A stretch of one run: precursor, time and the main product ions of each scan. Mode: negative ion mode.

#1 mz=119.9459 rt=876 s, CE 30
61.9871: 100
87.5473: 2

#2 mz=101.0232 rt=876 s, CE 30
59.9522: 26
73.0283: 100

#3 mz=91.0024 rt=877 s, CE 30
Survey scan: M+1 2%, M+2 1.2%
55.1875: 91
55.3265: 100
63.6053: 91

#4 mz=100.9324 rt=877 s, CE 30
50.0034: 1
54.0460: 1
59.0126: 2
73.0280: 5
100.9324: 100

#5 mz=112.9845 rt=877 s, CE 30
68.9945: 100
107.6712: 28

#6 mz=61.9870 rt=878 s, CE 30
61.9870: 100

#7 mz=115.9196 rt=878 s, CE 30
74.1039: 25
97.8737: 23
115.9194: 100

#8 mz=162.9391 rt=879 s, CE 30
61.9870: 100
116.9198: 5

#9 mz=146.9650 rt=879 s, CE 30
61.9870: 100

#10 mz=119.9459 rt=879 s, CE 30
61.9871: 100
119.9462: 2

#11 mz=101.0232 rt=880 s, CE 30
59.0126: 58
73.0282: 100
91.0585: 44

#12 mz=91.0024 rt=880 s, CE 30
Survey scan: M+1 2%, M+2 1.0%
68.9295: 76
76.5404: 100

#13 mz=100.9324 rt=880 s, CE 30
59.0126: 1
69.1004: 1
73.0283: 5
100.9324: 100

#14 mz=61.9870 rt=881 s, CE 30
61.9870: 100

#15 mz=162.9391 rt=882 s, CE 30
61.9871: 100
116.9196: 4

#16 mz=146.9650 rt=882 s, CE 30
61.9871: 100

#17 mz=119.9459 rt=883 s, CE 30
61.9871: 100
119.9457: 2

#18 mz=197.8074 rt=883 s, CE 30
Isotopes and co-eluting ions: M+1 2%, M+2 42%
50.0553: 2
61.9871: 9
160.8416: 37
162.8384: 100
197.8075: 96

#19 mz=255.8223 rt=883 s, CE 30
219.8452: 100
255.8235: 3

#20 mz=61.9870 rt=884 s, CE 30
61.9870: 100

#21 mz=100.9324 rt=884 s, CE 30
59.0125: 2
73.0281: 4
100.9324: 100

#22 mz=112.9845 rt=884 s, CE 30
66.6127: 71
76.4086: 100
84.5772: 74
85.1689: 72

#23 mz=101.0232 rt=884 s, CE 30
59.0125: 49
68.9058: 51
73.0283: 92
101.0234: 100

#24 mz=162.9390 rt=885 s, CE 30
61.9870: 100
116.9198: 5

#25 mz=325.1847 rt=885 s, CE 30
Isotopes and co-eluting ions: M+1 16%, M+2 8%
93.0391: 1
183.0120: 2
307.2901: 1
325.1847: 100

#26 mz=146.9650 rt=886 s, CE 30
61.9870: 100

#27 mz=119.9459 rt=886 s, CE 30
61.9871: 100

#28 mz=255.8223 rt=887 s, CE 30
217.8502: 2
219.8451: 100
255.8222: 6

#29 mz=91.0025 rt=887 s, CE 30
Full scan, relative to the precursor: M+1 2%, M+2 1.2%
52.3594: 100

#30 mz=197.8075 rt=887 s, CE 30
61.9871: 10
160.8412: 31
161.8726: 2
162.8383: 95
169.0322: 3
170.9094: 2
197.8075: 100

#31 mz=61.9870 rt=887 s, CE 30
61.9870: 100

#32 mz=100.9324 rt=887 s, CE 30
73.0282: 3
100.9324: 100

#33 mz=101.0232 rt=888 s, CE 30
58.9627: 78
59.0123: 100
70.0478: 72
73.0284: 98
80.9748: 77

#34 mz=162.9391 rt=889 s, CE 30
61.9871: 100
116.9199: 4

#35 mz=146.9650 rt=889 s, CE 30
61.9870: 100

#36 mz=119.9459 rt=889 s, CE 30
61.9871: 100
75.2765: 2

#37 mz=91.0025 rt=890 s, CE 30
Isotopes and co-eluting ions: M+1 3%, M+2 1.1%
51.4001: 100
81.5312: 86

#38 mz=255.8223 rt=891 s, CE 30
219.8452: 100
255.8228: 3

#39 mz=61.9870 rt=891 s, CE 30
61.9870: 100

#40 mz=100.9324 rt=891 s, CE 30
59.0127: 2
73.0282: 2
100.9324: 100

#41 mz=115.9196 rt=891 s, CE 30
53.5499: 16
58.3182: 18
78.2011: 19
89.0136: 28
115.9198: 100

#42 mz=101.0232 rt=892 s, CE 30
53.0631: 71
61.9146: 71
73.0282: 100

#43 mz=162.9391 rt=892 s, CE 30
61.9870: 100
116.9199: 4

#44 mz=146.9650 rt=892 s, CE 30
61.9870: 100

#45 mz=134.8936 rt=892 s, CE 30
52.5247: 1
55.2656: 1
55.3866: 1
61.6478: 1
63.2826: 1
91.8111: 1
134.8937: 100

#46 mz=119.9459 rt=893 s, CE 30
61.9870: 100

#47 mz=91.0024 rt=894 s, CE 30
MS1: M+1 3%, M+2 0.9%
51.3837: 98
52.0365: 94
69.6878: 100

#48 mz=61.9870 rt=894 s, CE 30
61.9870: 100

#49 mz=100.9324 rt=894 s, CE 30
55.0803: 1
59.0128: 1
64.0764: 1
73.0282: 2
80.9517: 1
87.0844: 1
100.9324: 100

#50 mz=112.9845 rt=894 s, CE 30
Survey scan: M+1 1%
55.8604: 100
75.6097: 98

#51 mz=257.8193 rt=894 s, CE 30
219.8452: 50
221.8423: 100
221.8676: 3
257.8188: 7

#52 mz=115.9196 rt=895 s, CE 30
62.7427: 16
115.9199: 100

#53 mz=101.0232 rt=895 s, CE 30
57.9290: 26
59.0124: 38
73.0282: 100

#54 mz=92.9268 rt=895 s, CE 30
56.6959: 14
60.4813: 14
82.3953: 14
83.7933: 14
92.9270: 100

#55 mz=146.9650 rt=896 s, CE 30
61.9870: 100

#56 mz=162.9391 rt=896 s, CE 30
61.9870: 100
116.9201: 4

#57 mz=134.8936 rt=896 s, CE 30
76.4653: 1
99.9244: 2
126.2631: 1
134.8937: 100

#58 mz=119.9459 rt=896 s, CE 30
61.9870: 100
67.2914: 2

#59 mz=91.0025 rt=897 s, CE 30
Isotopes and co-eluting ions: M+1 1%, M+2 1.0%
55.5891: 86
70.5481: 97
75.1536: 100
85.8378: 92

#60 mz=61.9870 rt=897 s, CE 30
61.9870: 100

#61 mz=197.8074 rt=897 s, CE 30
61.9871: 7
153.8994: 4
160.8416: 36
162.8383: 94
178.1693: 3
197.8075: 100

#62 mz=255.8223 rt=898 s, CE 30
219.8453: 100
255.8225: 5

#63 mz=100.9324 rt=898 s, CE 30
59.0124: 2
73.0284: 2
80.9396: 1
100.9324: 100

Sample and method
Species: Arabidopsis thaliana
MS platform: Thermo Q Exactive HF hybrid Orbitrap
Preparation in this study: Lyophilized tissue extracted with methanol/MTBE/water; lipids on CSH C18 positive mode, polar metabolites on BEH amide HILIC in positive and negative mode, Thermo Q Exactive HF.
Method: HILIC amide, negative mode
Material: plant tissue
Project: Arabidopsis Nit1 knockout metabolomics
